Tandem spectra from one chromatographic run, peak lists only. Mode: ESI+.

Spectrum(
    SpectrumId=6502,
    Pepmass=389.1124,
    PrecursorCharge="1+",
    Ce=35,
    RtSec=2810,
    mzs=np.array([132.996,135.084,136.162,137.146,149.182,223.026,281.145,296.889,353.331,357.109,370.935]),
    intensities=np.array([5,6,4,10,12,7,10,100,3,4,20])
)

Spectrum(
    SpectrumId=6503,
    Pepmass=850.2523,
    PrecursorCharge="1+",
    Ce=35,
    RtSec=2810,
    mzs=np.array([249.190,251.188,267.122,281.154,282.133,341.366,342.183,355.145,356.025,370.732,371.666,429.088,446.032,451.036,495.363,502.419,503.058,593.264,799.236,813.748,814.691,815.569]),
    intensities=np.array([7,10,21,34,32,9,14,94,62,14,13,18,12,10,13,13,21,8,15,13,100,72])
)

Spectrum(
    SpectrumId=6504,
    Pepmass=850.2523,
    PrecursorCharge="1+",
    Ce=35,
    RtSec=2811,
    mzs=np.array([267.157,268.155,281.137,282.130,355.193,356.151,357.242,370.963,372.073,429.051,429.968,445.081,445.993,502.697,503.863,519.245,577.509,578.749,800.262,815.040,815.904,816.777]),
    intensities=np.array([13,8,14,7,49,38,13,17,7,11,9,17,8,9,18,9,14,7,9,41,100,47])
)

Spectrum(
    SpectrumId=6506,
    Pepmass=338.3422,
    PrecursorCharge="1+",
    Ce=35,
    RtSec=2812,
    mzs=np.array([111.141,121.160,123.107,135.164,142.115,156.157,170.105,191.169,198.212,212.250,219.198,226.227,240.239,247.227,254.209,268.223,282.235,303.338,304.372,321.248,322.279]),
    intensities=np.array([4,4,5,5,3,3,4,4,5,6,3,6,8,3,7,8,6,70,17,100,21])
)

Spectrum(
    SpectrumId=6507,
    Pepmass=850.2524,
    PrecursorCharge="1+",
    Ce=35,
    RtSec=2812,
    mzs=np.array([251.003,265.123,267.178,281.144,340.994,355.066,370.404,371.029,421.026,428.970,444.840,495.407,502.866,576.794,592.163,761.402,800.112,803.936,813.621,814.512,831.496,832.366]),
    intensities=np.array([7,7,28,23,18,100,5,17,5,21,28,5,18,7,5,5,5,8,17,55,9,5])
)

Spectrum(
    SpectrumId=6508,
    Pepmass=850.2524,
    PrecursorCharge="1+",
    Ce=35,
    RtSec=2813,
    mzs=np.array([251.179,267.003,281.066,282.118,325.031,341.149,349.307,355.122,356.105,370.939,429.107,444.715,502.896,503.830,518.740,576.443,577.402,798.566,813.612,814.341,815.491,832.430]),
    intensities=np.array([8,18,19,8,14,14,18,100,35,14,15,18,13,15,10,12,9,8,8,86,88,8])
)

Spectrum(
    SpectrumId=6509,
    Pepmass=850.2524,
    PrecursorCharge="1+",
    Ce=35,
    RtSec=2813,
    mzs=np.array([249.090,267.080,281.067,297.256,341.267,341.988,343.034,355.062,356.002,357.073,370.979,373.364,429.077,445.164,447.105,505.136,578.278,580.385,647.259,815.549,816.559,833.401]),
    intensities=np.array([7,28,22,7,9,7,11,22,12,27,9,8,18,8,9,10,7,10,6,56,100,10])
)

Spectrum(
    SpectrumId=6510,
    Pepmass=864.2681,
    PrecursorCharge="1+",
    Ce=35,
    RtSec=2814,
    mzs=np.array([249.009,251.127,265.231,267.131,281.093,296.967,298.295,325.001,326.753,341.042,355.003,358.419,370.957,414.949,429.037,444.883,502.722,518.842,814.643,845.221]),
    intensities=np.array([4,11,8,32,43,7,6,12,3,28,100,5,45,5,39,30,14,5,7,4])
)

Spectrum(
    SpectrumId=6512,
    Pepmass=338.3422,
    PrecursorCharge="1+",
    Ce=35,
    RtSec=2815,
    mzs=np.array([109.097,121.164,135.158,142.121,149.183,184.142,191.163,198.230,212.243,226.192,247.289,254.154,268.303,303.284,304.359,321.235,322.270]),
    intensities=np.array([4,3,4,3,8,4,4,4,6,7,3,7,7,63,16,100,18])
)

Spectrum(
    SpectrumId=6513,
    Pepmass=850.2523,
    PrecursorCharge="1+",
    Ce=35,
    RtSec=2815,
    mzs=np.array([249.043,251.102,267.114,268.767,281.121,297.054,325.117,326.842,341.047,355.067,370.739,429.003,444.941,495.202,502.850,518.876,576.114,576.749,813.920,814.547,816.462,832.896]),
    intensities=np.array([10,9,26,7,52,7,11,7,16,100,36,28,16,9,39,15,6,9,20,38,6,6])
)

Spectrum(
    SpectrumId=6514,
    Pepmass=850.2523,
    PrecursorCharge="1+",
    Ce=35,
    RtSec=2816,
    mzs=np.array([250.999,267.129,268.736,281.102,282.085,326.197,341.252,342.114,355.076,356.173,370.893,372.206,428.999,430.133,444.979,502.800,503.974,576.898,577.908,592.200,814.512,815.494]),
    intensities=np.array([10,41,6,24,21,5,16,8,100,28,24,17,11,24,17,25,8,15,8,7,75,88])
)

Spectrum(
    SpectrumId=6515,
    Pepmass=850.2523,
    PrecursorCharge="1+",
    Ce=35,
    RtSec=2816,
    mzs=np.array([267.080,268.053,281.018,298.270,325.082,340.929,355.070,356.015,357.031,370.960,372.088,391.343,429.051,433.032,444.510,445.945,503.010,503.899,577.009,800.247,815.378,816.457]),
    intensities=np.array([8,8,25,9,12,11,66,29,16,8,15,6,12,7,8,18,13,12,7,8,100,100])
)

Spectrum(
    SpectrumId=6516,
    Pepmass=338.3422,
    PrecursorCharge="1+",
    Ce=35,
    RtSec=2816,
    mzs=np.array([121.156,135.178,149.122,156.186,163.187,177.207,184.173,191.174,198.177,205.224,226.206,240.250,254.222,255.286,268.184,282.299,303.317,320.680,321.307,322.298]),
    intensities=np.array([3,7,9,5,8,6,4,5,6,4,6,5,6,3,6,3,69,9,100,66])
)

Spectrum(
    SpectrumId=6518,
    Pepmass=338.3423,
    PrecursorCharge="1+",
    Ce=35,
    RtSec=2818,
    mzs=np.array([149.103,163.181,170.211,191.191,198.213,205.234,212.168,240.220,254.232,268.249,282.276,303.304,321.234,322.376]),
    intensities=np.array([7,4,4,5,4,3,7,6,6,6,5,66,100,19])
)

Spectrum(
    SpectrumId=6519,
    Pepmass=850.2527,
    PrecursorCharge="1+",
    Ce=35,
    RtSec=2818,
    mzs=np.array([265.188,267.053,269.110,280.986,341.081,355.105,370.977,414.989,428.862,445.308,503.013,576.486,813.861,814.692]),
    intensities=np.array([4,13,4,20,6,100,17,4,16,6,19,5,11,32])
)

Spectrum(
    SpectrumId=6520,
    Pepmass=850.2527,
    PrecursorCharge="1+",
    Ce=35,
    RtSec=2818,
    mzs=np.array([267.144,268.789,281.188,282.043,341.045,355.004,356.127,370.926,416.142,428.993,430.169,444.979,462.732,502.483,503.157,503.889,518.679,577.004,807.618,814.021,814.859,815.681]),
    intensities=np.array([12,5,17,6,9,72,24,30,6,24,8,28,4,6,14,8,5,9,5,31,100,65])
)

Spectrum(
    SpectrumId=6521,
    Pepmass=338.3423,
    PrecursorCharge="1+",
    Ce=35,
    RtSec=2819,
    mzs=np.array([128.158,149.153,163.192,170.011,177.209,184.230,198.199,205.237,212.206,213.265,219.157,226.279,240.277,241.269,254.166,255.323,268.316,282.194,303.307,320.688,321.350,322.287]),
    intensities=np.array([4,8,7,4,6,4,6,4,6,4,4,5,6,4,6,4,5,5,72,10,100,69])
)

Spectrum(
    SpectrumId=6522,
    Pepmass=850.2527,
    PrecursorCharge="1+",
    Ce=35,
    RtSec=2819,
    mzs=np.array([251.226,281.125,282.231,324.974,326.219,341.221,355.018,356.131,357.090,370.790,371.901,430.986,444.982,445.961,502.798,503.994,504.952,577.136,616.878,815.459,816.485,817.111]),
    intensities=np.array([11,17,7,6,6,15,43,44,31,13,17,9,6,10,11,6,9,5,5,84,100,8])
)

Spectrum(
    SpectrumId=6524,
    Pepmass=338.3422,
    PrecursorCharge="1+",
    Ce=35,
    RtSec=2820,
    mzs=np.array([128.163,163.133,170.196,177.137,191.130,198.242,205.238,212.246,254.267,303.299,321.256,322.396]),
    intensities=np.array([4,7,3,5,3,4,5,5,8,64,100,20])
)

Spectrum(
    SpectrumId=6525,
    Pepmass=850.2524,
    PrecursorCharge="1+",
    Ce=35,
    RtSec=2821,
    mzs=np.array([251.209,267.143,281.122,295.001,296.782,325.086,339.085,341.148,355.055,370.859,429.138,444.949,495.375,502.732,518.775,576.371,601.481,814.060,814.689]),
    intensities=np.array([8,12,29,4,3,15,3,17,100,25,15,23,5,26,17,8,3,14,52])
)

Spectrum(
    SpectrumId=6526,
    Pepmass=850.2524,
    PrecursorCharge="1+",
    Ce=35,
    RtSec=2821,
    mzs=np.array([250.923,264.978,266.949,281.147,282.112,296.783,325.109,341.060,342.139,355.019,356.153,371.140,372.120,429.006,444.827,445.897,502.883,518.902,577.757,813.529,814.500,815.612]),
    intensities=np.array([9,5,24,31,6,5,7,13,5,100,14,20,8,18,22,5,21,6,8,13,91,74])
)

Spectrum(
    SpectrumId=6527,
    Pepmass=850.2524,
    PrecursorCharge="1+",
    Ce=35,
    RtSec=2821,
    mzs=np.array([267.030,267.990,281.152,282.043,325.050,341.210,355.058,356.058,357.175,370.970,373.031,430.014,444.996,446.296,447.104,502.889,504.052,576.430,577.693,815.440,816.545,833.382]),
    intensities=np.array([20,9,21,9,13,19,54,28,35,31,9,11,13,10,9,16,15,7,12,94,100,12])
)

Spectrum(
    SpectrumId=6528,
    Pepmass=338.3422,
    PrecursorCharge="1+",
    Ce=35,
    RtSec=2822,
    mzs=np.array([109.044,123.144,128.171,135.136,142.157,149.178,163.151,170.183,171.202,184.174,191.182,198.216,205.219,226.191,233.238,240.283,254.223,282.283,303.354,304.324,321.252,322.312]),
    intensities=np.array([4,3,4,8,5,9,8,4,3,6,5,6,3,7,3,7,6,4,80,55,100,79])
)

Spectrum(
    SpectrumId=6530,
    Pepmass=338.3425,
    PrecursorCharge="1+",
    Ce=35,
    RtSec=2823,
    mzs=np.array([109.079,135.120,149.187,156.163,184.161,198.097,205.208,212.116,226.267,240.276,254.283,268.317,282.304,303.343,304.310,321.247,322.252]),
    intensities=np.array([3,6,6,4,4,4,3,6,6,8,6,7,6,71,16,100,19])
)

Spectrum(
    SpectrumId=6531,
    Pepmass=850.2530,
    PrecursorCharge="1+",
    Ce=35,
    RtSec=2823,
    mzs=np.array([249.096,250.890,265.138,266.991,281.216,296.770,325.246,327.093,340.923,355.076,370.946,429.022,444.814,495.605,501.865,502.980,518.369,576.552,790.474,813.968,814.689]),
    intensities=np.array([4,5,6,18,33,4,18,5,15,100,21,20,9,4,4,18,3,8,4,13,34])
)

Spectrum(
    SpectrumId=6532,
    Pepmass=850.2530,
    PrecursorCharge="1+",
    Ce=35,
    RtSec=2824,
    mzs=np.array([267.046,281.137,284.845,325.072,341.068,341.968,354.987,356.041,371.085,371.816,428.978,430.068,444.993,445.955,502.869,504.009,518.949,576.900,577.685,814.244,815.065,815.759]),
    intensities=np.array([23,35,8,10,11,12,69,47,13,8,23,14,25,12,22,14,16,10,18,28,100,54])
)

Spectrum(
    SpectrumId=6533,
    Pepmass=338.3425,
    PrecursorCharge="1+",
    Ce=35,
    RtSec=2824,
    mzs=np.array([114.150,149.188,156.159,163.198,164.170,170.094,177.214,184.126,191.195,198.129,212.189,233.257,240.253,247.295,254.284,268.266,282.251,304.330,320.718,321.318,322.359]),
    intensities=np.array([3,8,4,9,4,6,5,5,5,6,7,4,8,3,6,6,6,53,14,100,77])
)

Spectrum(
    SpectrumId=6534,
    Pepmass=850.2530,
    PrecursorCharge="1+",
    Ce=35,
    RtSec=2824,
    mzs=np.array([267.060,281.256,282.149,297.030,340.989,355.307,356.298,357.106,370.877,371.939,428.936,430.174,430.903,444.817,445.840,520.383,578.258,593.225,788.385,814.721,815.508,816.461]),
    intensities=np.array([13,18,6,5,13,40,14,28,17,11,10,5,7,7,6,10,6,6,5,7,54,100])
)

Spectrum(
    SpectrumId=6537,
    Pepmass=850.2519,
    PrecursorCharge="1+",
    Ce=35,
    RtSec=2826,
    mzs=np.array([251.167,265.113,267.146,281.020,297.251,325.032,341.016,355.160,369.866,370.927,428.946,444.953,502.770,571.470,576.950,577.838,578.721,580.813,745.429,813.439,814.563,832.020]),
    intensities=np.array([12,5,21,26,4,6,12,100,5,15,16,35,24,8,9,6,4,8,5,10,56,5])
)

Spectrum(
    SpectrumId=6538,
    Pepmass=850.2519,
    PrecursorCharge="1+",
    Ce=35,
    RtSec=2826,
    mzs=np.array([267.120,281.161,282.317,341.145,355.089,356.143,370.803,429.180,430.012,445.189,446.163,502.653,503.894,519.089,576.867,578.735,593.139,790.820,794.463,814.119,814.775,815.650]),
    intensities=np.array([20,46,13,20,100,20,38,16,9,24,11,24,24,23,28,13,14,11,14,43,68,74])
)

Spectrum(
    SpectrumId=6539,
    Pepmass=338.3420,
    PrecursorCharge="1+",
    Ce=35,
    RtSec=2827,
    mzs=np.array([109.093,135.171,137.177,142.132,149.185,156.134,170.195,177.215,191.181,198.179,205.180,212.224,233.240,240.234,254.242,255.289,268.277,282.282,303.328,304.329,321.271,322.283]),
    intensities=np.array([5,7,3,3,9,4,4,7,5,5,4,6,3,5,7,4,6,5,76,46,100,65])
)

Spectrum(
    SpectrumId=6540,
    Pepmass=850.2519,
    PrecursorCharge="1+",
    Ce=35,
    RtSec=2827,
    mzs=np.array([251.039,266.981,281.150,282.048,325.128,341.008,342.070,355.071,356.110,357.002,370.972,371.905,428.960,430.040,430.951,445.938,502.820,503.722,577.563,815.280,816.201,816.956]),
    intensities=np.array([9,14,14,14,11,20,14,50,33,19,10,11,10,12,8,8,7,16,6,100,66,35])
)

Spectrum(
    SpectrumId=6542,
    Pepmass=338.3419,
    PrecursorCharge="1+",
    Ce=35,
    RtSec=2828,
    mzs=np.array([149.192,156.194,163.214,169.996,177.140,198.190,205.155,226.214,240.225,254.200,268.285,282.213,303.309,321.282,322.275]),
    intensities=np.array([6,3,6,5,4,5,4,5,5,7,7,7,63,100,20])
)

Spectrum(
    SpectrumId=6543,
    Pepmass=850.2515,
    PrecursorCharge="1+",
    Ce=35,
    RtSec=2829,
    mzs=np.array([249.092,251.216,267.105,281.054,296.874,324.866,341.124,355.075,370.971,372.438,429.095,444.844,502.900,643.592,814.051,814.734]),
    intensities=np.array([4,5,14,32,4,5,10,100,16,4,23,19,24,3,24,22])
)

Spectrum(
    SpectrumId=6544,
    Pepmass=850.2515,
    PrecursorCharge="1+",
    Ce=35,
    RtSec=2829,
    mzs=np.array([266.109,266.987,267.923,281.144,282.220,296.780,341.025,342.056,355.038,356.101,370.955,388.765,428.754,429.969,445.000,445.949,502.954,518.918,577.060,814.220,815.382,832.125]),
    intensities=np.array([5,22,11,24,11,8,30,5,90,26,22,5,22,8,15,9,19,7,6,100,97,9])
)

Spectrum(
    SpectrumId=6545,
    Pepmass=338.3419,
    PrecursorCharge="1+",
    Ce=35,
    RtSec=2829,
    mzs=np.array([111.138,121.157,137.121,142.140,149.135,153.156,184.213,191.160,205.192,212.210,219.185,226.207,233.275,240.242,254.242,255.313,268.293,282.163,303.320,304.308,321.216,322.393]),
    intensities=np.array([3,3,3,4,7,3,3,6,4,5,4,8,3,7,7,3,5,6,65,50,100,71])
)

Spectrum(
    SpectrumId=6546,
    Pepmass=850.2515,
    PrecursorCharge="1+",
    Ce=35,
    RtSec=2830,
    mzs=np.array([249.113,267.103,281.127,282.979,324.964,341.264,355.054,356.191,356.963,370.835,371.956,373.164,428.830,430.776,445.050,445.865,504.937,728.182,815.657,816.498,833.663,834.655]),
    intensities=np.array([9,12,6,11,9,18,57,10,18,8,14,7,8,12,7,8,15,6,68,100,8,6])
)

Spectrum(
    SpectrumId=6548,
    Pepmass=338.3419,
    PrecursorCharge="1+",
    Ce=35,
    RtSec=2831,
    mzs=np.array([163.211,170.184,184.226,191.155,198.245,205.225,212.223,226.250,240.259,254.265,268.250,282.175,303.303,304.369,321.243,322.269]),
    intensities=np.array([6,4,3,3,4,3,5,7,6,7,6,6,67,15,100,16])
)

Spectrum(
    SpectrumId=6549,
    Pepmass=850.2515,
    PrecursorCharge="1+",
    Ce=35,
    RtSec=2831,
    mzs=np.array([248.968,251.093,265.098,267.038,281.163,325.093,341.100,354.990,371.003,429.194,444.950,495.533,502.987,535.503,576.606,577.260,581.311,724.282,814.083,814.772]),
    intensities=np.array([8,5,5,21,55,8,18,100,27,8,27,5,27,3,11,5,3,7,46,11])
)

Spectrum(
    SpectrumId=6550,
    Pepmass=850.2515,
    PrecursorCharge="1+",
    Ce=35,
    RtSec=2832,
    mzs=np.array([250.854,267.228,268.266,281.267,325.070,341.113,342.114,355.049,356.086,371.082,428.921,429.870,444.409,445.218,445.979,502.952,576.404,787.569,814.031,814.748,815.617,832.657]),
    intensities=np.array([7,11,11,25,11,14,6,97,20,16,13,8,13,11,9,10,6,9,19,37,100,6])
)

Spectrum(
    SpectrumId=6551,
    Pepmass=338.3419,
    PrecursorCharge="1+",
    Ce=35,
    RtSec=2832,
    mzs=np.array([142.146,149.177,156.068,163.174,170.144,171.219,177.204,191.244,219.234,220.248,226.218,227.272,240.253,254.197,268.259,269.318,282.210,283.319,303.328,304.334,321.268,322.251]),
    intensities=np.array([4,11,5,9,4,3,7,5,4,3,7,3,7,7,6,3,5,3,78,60,100,76])
)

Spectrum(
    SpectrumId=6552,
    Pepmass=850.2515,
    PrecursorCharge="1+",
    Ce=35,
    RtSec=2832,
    mzs=np.array([267.126,268.123,268.928,281.037,282.146,325.181,355.116,356.095,357.154,370.853,430.039,431.173,445.067,445.951,499.861,503.018,504.056,519.910,814.383,815.449,816.527,833.197]),
    intensities=np.array([14,9,12,42,15,8,46,39,38,11,20,44,13,12,8,14,33,20,8,100,97,10])
)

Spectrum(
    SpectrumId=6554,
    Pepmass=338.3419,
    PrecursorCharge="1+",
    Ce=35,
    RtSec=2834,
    mzs=np.array([149.142,156.135,170.196,177.177,184.141,191.222,198.246,205.136,219.164,254.207,268.314,282.296,303.360,321.258,322.376]),
    intensities=np.array([7,3,4,4,5,4,5,3,4,8,6,3,64,100,20])
)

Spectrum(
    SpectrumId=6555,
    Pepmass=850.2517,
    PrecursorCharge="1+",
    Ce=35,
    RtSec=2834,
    mzs=np.array([248.980,251.036,267.161,281.134,297.050,325.010,341.214,355.085,358.824,370.940,428.976,444.976,502.926,509.751,560.464,576.652,578.488,592.568,740.453,814.362,831.338,832.152]),
    intensities=np.array([5,8,19,30,10,3,12,100,4,25,20,47,24,5,3,11,5,6,4,81,9,4])
)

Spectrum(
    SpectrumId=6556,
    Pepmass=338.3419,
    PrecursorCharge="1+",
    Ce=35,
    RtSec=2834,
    mzs=np.array([135.103,142.186,163.192,177.169,184.114,191.164,205.171,212.230,226.225,227.185,233.240,240.172,254.302,268.317,282.286,283.303,303.309,321.270,322.296]),
    intensities=np.array([6,3,8,5,5,4,4,6,4,3,3,7,6,6,4,4,70,100,66])
)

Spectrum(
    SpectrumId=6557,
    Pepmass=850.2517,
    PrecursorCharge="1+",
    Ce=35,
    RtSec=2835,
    mzs=np.array([267.008,281.130,282.078,325.071,341.108,355.019,356.106,371.139,372.069,428.954,430.074,444.786,445.940,502.822,503.887,519.000,576.408,577.789,813.883,814.652,815.606,831.898]),
    intensities=np.array([9,45,9,20,20,90,42,25,13,16,12,25,12,8,10,10,16,9,27,100,73,10])
)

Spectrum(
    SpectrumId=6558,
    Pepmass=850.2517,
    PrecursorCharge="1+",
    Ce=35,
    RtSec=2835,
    mzs=np.array([251.123,267.045,281.089,341.071,342.094,355.065,356.164,357.202,370.977,428.955,429.781,445.056,445.962,447.096,545.177,577.680,765.510,778.664,813.374,814.562,815.782,816.669]),
    intensities=np.array([5,14,17,14,9,38,26,10,10,6,12,19,13,5,5,23,6,5,6,28,100,78])
)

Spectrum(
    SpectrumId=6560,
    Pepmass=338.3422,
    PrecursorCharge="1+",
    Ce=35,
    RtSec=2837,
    mzs=np.array([123.108,205.181,212.256,219.271,226.200,240.225,254.223,268.293,282.334,303.350,304.329,321.251,322.337]),
    intensities=np.array([4,3,5,3,6,6,6,5,6,66,18,100,19])
)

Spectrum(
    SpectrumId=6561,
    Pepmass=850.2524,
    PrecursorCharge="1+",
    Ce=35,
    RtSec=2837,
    mzs=np.array([251.108,265.076,267.092,281.093,285.041,324.891,341.148,355.136,370.885,429.109,444.924,495.587,502.863,518.833,576.357,577.554,790.256,798.376,813.321,814.544,817.111]),
    intensities=np.array([11,5,14,31,5,14,11,100,21,12,15,5,20,6,8,3,4,3,7,69,3])
)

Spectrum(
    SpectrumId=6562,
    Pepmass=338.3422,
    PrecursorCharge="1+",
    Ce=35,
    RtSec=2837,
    mzs=np.array([111.132,135.168,137.135,156.168,163.160,167.158,184.096,205.199,212.237,219.278,226.222,233.231,240.236,254.256,268.197,282.115,303.378,304.333,321.269,322.246]),
    intensities=np.array([5,6,3,4,8,3,6,4,7,3,6,4,7,7,6,5,77,52,100,75])
)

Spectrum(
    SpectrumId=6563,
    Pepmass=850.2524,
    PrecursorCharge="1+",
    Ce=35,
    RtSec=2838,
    mzs=np.array([251.047,267.076,281.113,341.067,355.113,356.094,370.218,371.006,372.005,428.954,429.923,444.911,445.772,495.709,502.878,503.820,576.484,655.277,814.322,814.938,815.644,833.844]),
    intensities=np.array([10,26,39,18,100,28,6,20,13,23,8,29,11,7,23,13,10,6,77,33,42,7])
)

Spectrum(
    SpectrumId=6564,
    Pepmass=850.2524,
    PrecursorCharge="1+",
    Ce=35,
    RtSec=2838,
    mzs=np.array([267.176,269.135,281.189,284.946,325.169,341.321,355.023,355.930,357.069,371.112,373.138,429.170,430.015,430.964,445.005,446.929,577.477,593.497,798.628,815.044,815.933,816.592]),
    intensities=np.array([17,19,28,12,16,17,41,47,40,17,10,13,26,10,20,14,10,16,13,74,78,100])
)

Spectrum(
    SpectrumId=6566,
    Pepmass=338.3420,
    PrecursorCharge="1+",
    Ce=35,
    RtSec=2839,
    mzs=np.array([109.139,135.115,170.124,184.214,191.223,198.206,212.209,219.172,254.299,268.276,282.347,303.313,321.276,322.336]),
    intensities=np.array([3,6,4,4,4,4,5,3,8,6,6,67,100,22])
)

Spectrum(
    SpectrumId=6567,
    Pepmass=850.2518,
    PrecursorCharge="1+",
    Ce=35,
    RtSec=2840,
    mzs=np.array([249.138,251.167,265.148,267.019,281.008,297.071,327.289,341.064,355.157,370.953,428.921,444.944,495.457,502.677,576.179,577.080,632.682,715.707,749.901,813.867,814.605]),
    intensities=np.array([5,9,6,24,36,7,3,17,100,22,38,24,5,22,7,4,3,4,5,7,40])
)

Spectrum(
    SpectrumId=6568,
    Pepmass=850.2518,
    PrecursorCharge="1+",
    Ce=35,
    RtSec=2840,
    mzs=np.array([267.131,267.898,281.150,281.872,355.022,356.143,371.004,415.168,429.053,444.811,445.856,502.801,503.997,518.907,576.153,577.815,791.113,813.055,814.253,815.230,815.953,832.484]),
    intensities=np.array([19,6,24,11,73,18,22,7,7,21,14,19,18,12,9,6,6,5,30,100,10,8])
)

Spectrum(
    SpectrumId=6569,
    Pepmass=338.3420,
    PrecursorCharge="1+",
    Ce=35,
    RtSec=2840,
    mzs=np.array([135.126,142.105,163.204,170.187,177.206,184.188,191.189,198.122,205.213,212.235,219.236,226.247,240.292,254.218,268.245,282.318,303.304,321.283,322.304]),
    intensities=np.array([6,3,7,4,5,3,5,6,3,5,4,6,7,7,7,3,65,100,61])
)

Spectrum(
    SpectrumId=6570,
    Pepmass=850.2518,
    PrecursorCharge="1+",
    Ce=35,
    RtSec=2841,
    mzs=np.array([251.050,253.138,265.089,267.146,281.090,341.054,355.031,356.128,356.959,371.868,429.150,444.854,445.748,446.769,502.749,503.891,504.811,520.160,814.212,815.425,816.357,817.114]),
    intensities=np.array([7,6,6,13,25,11,53,30,22,23,16,21,12,6,6,10,5,5,18,74,100,10])
)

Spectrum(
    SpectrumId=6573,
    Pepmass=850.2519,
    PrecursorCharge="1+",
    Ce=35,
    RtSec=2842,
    mzs=np.array([250.977,265.024,267.104,281.045,297.073,325.085,341.060,355.037,371.064,415.094,428.983,444.915,503.043,518.939,576.442,577.276,703.490,720.281,752.932,813.700,814.599]),
    intensities=np.array([11,6,13,48,4,9,22,100,27,5,23,44,22,3,7,6,5,5,4,19,66])
)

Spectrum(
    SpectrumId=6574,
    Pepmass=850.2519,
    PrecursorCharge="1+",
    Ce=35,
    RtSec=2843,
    mzs=np.array([251.935,266.901,268.194,281.147,282.157,340.930,355.006,356.081,370.954,371.864,428.920,429.957,445.050,446.188,502.710,519.114,550.482,576.663,577.790,814.093,814.761,815.653]),
    intensities=np.array([6,16,6,49,7,14,95,39,36,7,11,7,32,5,38,6,5,10,10,41,100,64])
)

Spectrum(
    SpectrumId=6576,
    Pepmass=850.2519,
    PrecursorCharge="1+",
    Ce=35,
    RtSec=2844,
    mzs=np.array([251.064,251.917,266.741,281.201,326.975,343.065,355.028,355.987,357.102,371.064,372.027,428.940,431.057,445.137,446.107,446.910,504.924,578.521,579.560,815.300,816.473,833.170]),
    intensities=np.array([5,5,7,11,7,5,47,25,27,17,10,28,8,14,13,11,6,5,7,76,100,5])
)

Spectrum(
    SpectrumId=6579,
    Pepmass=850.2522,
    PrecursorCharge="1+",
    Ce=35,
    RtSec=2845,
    mzs=np.array([249.292,250.989,265.018,267.077,281.091,296.919,325.030,340.962,355.147,370.370,370.975,429.086,444.825,502.976,518.726,587.848,721.856,765.540,798.570,814.426,815.028,832.514]),
    intensities=np.array([4,5,8,27,40,9,12,10,100,12,18,25,53,28,10,3,5,4,5,83,4,4])
)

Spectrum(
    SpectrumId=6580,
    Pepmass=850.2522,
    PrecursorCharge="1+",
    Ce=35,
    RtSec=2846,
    mzs=np.array([251.246,267.094,268.003,281.135,282.158,297.019,325.076,341.097,355.039,356.076,370.860,371.829,429.993,444.995,446.054,496.503,502.859,503.930,520.202,813.733,814.487,815.500]),
    intensities=np.array([7,8,7,30,11,8,11,20,68,16,24,7,14,13,7,8,27,14,7,6,52,100])
)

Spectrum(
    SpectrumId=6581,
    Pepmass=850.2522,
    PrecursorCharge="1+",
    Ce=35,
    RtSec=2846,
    mzs=np.array([250.830,281.007,283.203,326.305,327.165,355.090,356.040,357.191,371.222,372.964,429.041,430.062,445.380,446.232,466.312,504.001,504.938,578.129,799.012,815.176,816.018,816.790]),
    intensities=np.array([7,22,9,7,8,49,34,16,9,12,14,13,13,14,7,10,7,9,7,98,100,46])
)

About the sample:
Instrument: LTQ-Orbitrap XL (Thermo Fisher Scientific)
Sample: blank or medium control
Title: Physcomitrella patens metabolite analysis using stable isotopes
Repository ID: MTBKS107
